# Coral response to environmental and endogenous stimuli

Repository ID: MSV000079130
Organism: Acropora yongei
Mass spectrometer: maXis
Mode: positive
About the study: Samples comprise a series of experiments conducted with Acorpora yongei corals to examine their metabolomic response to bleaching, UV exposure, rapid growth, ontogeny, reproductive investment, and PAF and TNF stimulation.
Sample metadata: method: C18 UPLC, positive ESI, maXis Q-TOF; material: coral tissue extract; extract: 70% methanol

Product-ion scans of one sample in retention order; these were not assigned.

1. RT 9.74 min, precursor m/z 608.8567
strong (>30%): 200.9501
medium (5-30%): 606.5436 576.3640 543.3627 346.1376 336.9239 322.9109 313.2710 270.9646 226.9454 209.0722 202.9521 158.9644 129.9905

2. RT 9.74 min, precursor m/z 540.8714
strong (>30%): 200.9500
medium (5-30%): 512.2617 501.3391 443.3350 369.1110 310.9399 306.1752 305.2426 285.2747 270.9679 265.9659 226.9517 158.9621 129.9966

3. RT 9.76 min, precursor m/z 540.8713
strong (>30%): 226.9450 200.9526
medium (5-30%): 499.3822 477.3440 378.9102 355.8654 336.9247 329.1458 255.9426 228.9534 210.1472 197.9780 175.0549 129.9854

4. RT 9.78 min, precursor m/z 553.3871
strong (>30%): 551.6283 550.8732 509.3534 405.7878 361.3460 351.0398 313.1915 269.0786 265.9603 226.9510 200.9579 198.9795 158.9640 95.0902

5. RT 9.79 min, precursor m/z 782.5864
strong (>30%): 602.5475 275.2385 274.2501 257.2230 245.2231 226.9487
medium (5-30%): 764.5806 586.5541 584.5371 391.3095 378.3458 310.9276 193.1914 184.0730

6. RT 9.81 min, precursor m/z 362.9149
strong (>30%): 232.0623 226.9532 159.9673 158.9629
medium (5-30%): 361.2417 361.1480 346.2153 344.2297 330.3127 291.1534 278.1499 230.0599 182.8924 149.0158

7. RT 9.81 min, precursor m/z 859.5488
strong (>30%): 585.9111 540.4625 448.9063 394.8802 379.9254 228.9592 226.9524 175.0389 158.9618
medium (5-30%): 795.2953 677.5159 572.9387 227.9587 184.0723

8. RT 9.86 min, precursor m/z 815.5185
strong (>30%): 812.5878 784.7279 604.5587 584.5345 540.9071 472.9036 404.9154 337.9137 336.9286 268.9944 226.9517 184.0757 150.1302 100.1094

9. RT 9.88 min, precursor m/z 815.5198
strong (>30%): 811.5702 756.4990 472.9077 404.9086 336.9251 226.9529
medium (5-30%): 788.7958 626.4142 574.5616 406.9434 347.1096 209.0816 184.0784 178.0673

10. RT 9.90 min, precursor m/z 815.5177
strong (>30%): 472.9075 404.9155 336.9250 226.9500
medium (5-30%): 745.5226 482.3535 431.0028 425.1804 393.2886 379.9146 338.9413 218.9180 197.9754 158.9623

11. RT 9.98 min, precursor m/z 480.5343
strong (>30%): 451.2620 441.2898 440.4917 439.3604 435.3442 270.3129 264.9259 258.2951 256.2935 243.2855 241.9309 227.0188 191.0564 146.9827

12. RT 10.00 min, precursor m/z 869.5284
strong (>30%): 801.5655
medium (5-30%): 803.5537 802.5932 802.4356 800.5907 684.4416 675.4742 430.9178 423.2236 403.2578 378.9263 371.1566 359.2718 226.9485

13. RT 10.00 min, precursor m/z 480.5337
strong (>30%): 465.2501 443.3279 439.3560 357.3016 345.2394 343.1385 270.3171 252.8735 233.2133 228.2647 226.9616 200.9492 142.9428 124.9372

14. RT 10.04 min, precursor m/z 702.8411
strong (>30%): 226.9503
medium (5-30%): 646.5129 547.3953 498.8985 474.2857 462.2106 430.9166 363.9318 362.9255 295.9388 294.9387 165.0701 158.9683
weak (<5%): 227.9501

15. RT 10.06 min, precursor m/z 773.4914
strong (>30%): 362.9232 294.9324 226.9487 158.9644
medium (5-30%): 771.4560 695.5874 521.4980 498.9165 434.8751 430.9130 227.9462 184.0697 168.9532 150.1360

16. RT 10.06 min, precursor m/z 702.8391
strong (>30%): 362.9280 226.9509
medium (5-30%): 699.0296 523.5315 430.9153 364.9108 294.9382 249.1594 245.9405 228.9509 158.9656
weak (<5%): 199.0019 184.0781 90.9769

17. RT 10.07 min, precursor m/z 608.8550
strong (>30%): 226.9487 200.9527
medium (5-30%): 473.3792 431.2637 336.9278 293.1341 268.9377 265.9632 227.9553 158.9618 132.9842 129.9902 119.0881 106.9495

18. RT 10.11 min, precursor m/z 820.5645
strong (>30%): 802.5771 732.8032 664.8874 478.8496 477.3190 430.9207 379.9229 371.1569 338.2715 265.9733 226.9516 184.0696 158.9632 129.9857

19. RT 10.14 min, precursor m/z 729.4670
strong (>30%): 727.4741 727.0026 726.5895 558.9183 552.8279 481.0661 455.3387 388.8453 366.9022 334.2539 282.1284 265.9606 226.9488 215.1030

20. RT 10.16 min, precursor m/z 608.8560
strong (>30%): 336.9243 226.9493 200.9511
medium (5-30%): 571.4388 431.3584 429.7727 294.9413 268.9576 265.9594 227.9461 203.0707 201.9540 200.8646 129.9873

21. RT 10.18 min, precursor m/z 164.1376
strong (>30%): 135.1042 134.0962
medium (5-30%): 162.1217 149.1174 149.0840 148.1132 136.1062 133.0780 122.0927 121.0900 120.0791 117.0573 93.0690 91.0564

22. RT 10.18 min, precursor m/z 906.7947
strong (>30%): 566.8788 430.9096 226.9511
medium (5-30%): 649.3770 634.9317 567.9150 498.9050 407.1389 362.9270 341.1978 294.9440 216.9170 203.1185 158.9618

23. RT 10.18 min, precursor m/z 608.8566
strong (>30%): 200.9502
medium (5-30%): 572.4629 546.9644 507.3642 490.3009 337.9376 327.1485 270.1628 265.9655 243.9371 234.0768 227.0871 200.9912 129.9884

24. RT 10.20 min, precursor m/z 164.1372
strong (>30%): 149.1183 135.1035 134.0948 120.0808
medium (5-30%): 150.1169 148.1128 146.0942 136.1083 121.0833 119.0618 115.0531 107.0724 106.0650 105.0550

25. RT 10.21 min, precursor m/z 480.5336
strong (>30%): 478.3532 478.2879 463.3472 442.2717 441.2845 436.4400 391.2269 351.1805 329.1782 299.0473 231.9261 226.9492 209.0120 116.0668

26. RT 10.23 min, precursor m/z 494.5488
strong (>30%): 492.2898 448.2945 447.2501 391.2315 366.0061 358.1447 335.2006 298.9205 290.1769 270.3105 242.2854 213.0975 158.9615 135.0044

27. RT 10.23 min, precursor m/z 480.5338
strong (>30%): 350.9574 306.1341 263.1891 236.9848 225.1095 209.9686 207.0633 195.1380 190.9159 177.1176 140.9605 136.0562 132.9680 104.1128

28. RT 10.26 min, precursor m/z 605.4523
strong (>30%): 265.9593 227.1973 200.9500
medium (5-30%): 603.4334 404.9093 336.9629 336.9231 295.2269 264.9360 236.1284 226.9546 200.9807 158.9616 129.9881

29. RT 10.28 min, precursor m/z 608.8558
strong (>30%): 226.9523 200.9504
medium (5-30%): 606.4662 575.4620 574.3550 518.1482 362.9206 349.1287 340.0153 292.2584 265.9986 174.9470 158.9625 129.9831

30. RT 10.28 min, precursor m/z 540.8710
strong (>30%): 336.9218 265.9630 226.9503 200.9498
medium (5-30%): 501.3868 430.3622 404.9037 339.0142 333.9508 320.8618 268.9463 252.8731 158.9621 107.9632
